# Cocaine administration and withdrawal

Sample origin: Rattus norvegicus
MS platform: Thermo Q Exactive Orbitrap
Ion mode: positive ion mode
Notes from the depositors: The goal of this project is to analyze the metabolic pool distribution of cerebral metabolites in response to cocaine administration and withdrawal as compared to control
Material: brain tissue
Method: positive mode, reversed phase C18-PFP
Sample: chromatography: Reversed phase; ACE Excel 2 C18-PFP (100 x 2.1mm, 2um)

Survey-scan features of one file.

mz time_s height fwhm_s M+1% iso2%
250.3 120 3.2e4 7 - -
252.1 120 2.9e4 3 - -
419.0 120 2.7e4 3 - -
186.1 121 9.2e4 19 - -
242.1 122 6.8e4 2 21 -
492.1 122 5.5e4 2 50 -
319.0 122 4.0e4 2 - -
710.5 122 3.6e4 2 44 -
460.1 122 2.5e4 4 - -
593.7 122 1.1e5 3 - -
238.2 122 1.0e5 2 - -
237.2 122 4.3e4 2 - -
475.1 122 3.8e4 2 38 -
437.8 122 3.4e4 2 - -
382.1 122 9.7e4 3 27 -
576.8 122 8.1e4 2 - -
184.2 122 5.7e4 2 - -
536.6 122 5.2e4 2 - -
373.2 122 3.4e4 5 - -
467.8 123 3.8e4 2 - -
381.3 123 3.0e4 2 - -
738.8 123 2.7e4 2 - -
740.1 123 2.7e4 1 - -
740.9 123 2.5e4 3 48 -
257.2 123 8.7e4 2 - -
714.2 123 8.3e4 2 - -
380.2 123 6.5e4 3 - -
767.9 123 6.2e4 2 - -
465.9 123 3.6e4 2 - -
203.1 123 3.2e4 3 - -
95.0 123 3.1e4 3 - -
698.9 124 6.6e4 3 31 -
432.1 124 3.1e4 3 40 -
545.8 124 2.7e4 3 - -
456.4 124 2.5e4 3 - -
232.2 124 1.0e5 2 - -
201.1 124 6.1e4 3 - -
428.0 124 5.1e4 2 - -
263.9 124 3.5e4 3 - -
578.2 124 3.3e4 2 45 -
